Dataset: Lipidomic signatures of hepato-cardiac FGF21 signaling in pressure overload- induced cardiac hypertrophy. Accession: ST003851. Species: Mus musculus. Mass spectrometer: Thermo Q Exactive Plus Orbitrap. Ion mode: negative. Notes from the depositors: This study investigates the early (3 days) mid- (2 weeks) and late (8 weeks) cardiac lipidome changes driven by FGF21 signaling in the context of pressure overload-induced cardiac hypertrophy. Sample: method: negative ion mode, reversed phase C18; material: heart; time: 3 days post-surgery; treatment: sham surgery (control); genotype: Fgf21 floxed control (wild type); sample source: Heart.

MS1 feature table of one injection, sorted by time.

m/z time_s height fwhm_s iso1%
258.9009 490 4.4e5 15 -
200.8580 491 1.2e6 24 -
812.5464 491 6.3e5 19 51
159.9744 491 5.1e5 26 -
866.5929 491 4.7e5 12 54
921.4592 492 8.7e5 14 51
158.9742 494 4.0e6 98 -
786.5666 496 2.0e6 12 48
186.1026 496 5.3e5 30 -
748.5300 499 7.0e6 10 45
812.5825 499 1.8e6 13 49
761.5351 499 6.2e5 14 47
765.5281 499 2.3e6 20 23
764.5249 501 5.0e6 19 -
838.5980 503 3.3e6 8 51
816.5775 503 1.8e6 9 47
848.5823 503 1.1e6 9 48
832.5513 506 2.1e6 14 -
854.5931 509 1.4e6 9 54
833.5548 509 1.2e6 12 -
774.5462 510 2.0e6 11 50
798.5452 510 1.1e6 9 71
818.5719 513 1.7e6 10 44
878.5927 513 2.3e8 12 56
788.5814 513 9.5e5 12 -
868.5649 515 4.3e5 11 -
789.5862 515 4.6e5 11 -
775.5977 516 7.0e6 12 46
722.5140 517 4.4e7 7 44
822.4395 517 5.0e5 7 57
790.5399 520 4.8e6 10 49
904.6086 520 1.2e6 11 56
752.5240 521 1.7e6 9 47
848.4548 522 6.5e5 8 53
748.5297 522 2.6e7 10 47
761.5327 522 8.6e5 14 31
766.5401 522 5.1e5 9 56
781.5701 524 7.9e5 12 16
760.5295 524 1.8e6 12 -
778.5617 526 3.6e7 12 45
897.4587 527 3.5e5 11 -
774.5456 537 3.5e6 12 49
804.5775 540 5.4e7 17 48
698.5140 540 6.9e6 10 47
801.6144 540 6.0e6 11 47
744.5570 542 3.9e5 16 45
728.5247 544 4.1e5 10 33
953.5066 544 3.4e5 18 61
818.5711 545 5.7e5 11 50
582.5109 547 4.1e6 9 38
696.4883 547 3.9e5 9 41
750.5453 548 1.4e6 11 44
186.1026 548 5.0e5 36 -
760.5296 549 7.8e6 12 48
860.4547 551 3.6e5 8 54
854.5923 557 6.7e7 12 54
724.5296 559 1.1e6 23 51
794.5712 559 4.2e5 12 71
790.5404 568 4.2e8 14 50
890.4652 569 9.4e6 18 55
750.5367 569 5.0e5 16 -
880.6082 570 9.6e6 17 55
888.4719 570 5.3e5 16 -
788.5461 570 1.7e6 7 42
892.6081 570 3.9e5 18 -
816.5556 572 6.6e6 6 52
775.5506 572 3.6e6 9 47
159.9744 573 4.3e5 34 -
748.5296 574 3.1e6 12 54
608.5267 574 2.1e6 8 40
690.5088 574 6.9e5 7 49
774.5456 574 4.0e5 10 -
722.5037 574 3.3e5 6 50
939.4703 578 5.9e5 17 -
777.6139 579 3.9e5 8 43
863.6013 582 2.0e6 12 -
862.5978 583 4.0e6 11 -
864.6042 583 5.9e5 11 23
830.5935 584 4.0e7 14 50
724.5299 585 5.4e5 12 46
249.9781 585 4.4e5 5 -
979.5229 587 3.5e5 17 -
716.5249 588 2.7e6 15 42
857.6123 591 5.6e5 15 29
804.5565 594 4.5e5 11 -
736.5301 596 7.0e5 10 45
750.5458 597 4.1e5 11 46
915.4698 598 8.6e5 22 51
892.6086 600 2.6e6 15 54
789.6136 601 1.5e6 15 45
766.5406 605 1.3e8 11 48
866.4654 606 6.9e6 11 57
762.5462 606 4.8e5 11 41
801.5656 606 4.2e5 11 43
864.4707 606 3.9e5 12 41
159.9743 608 3.4e5 5 -
762.5673 610 4.1e5 21 57
892.4816 611 6.6e5 7 56
792.5565 612 1.5e7 10 49
200.8580 613 1.0e6 24 -
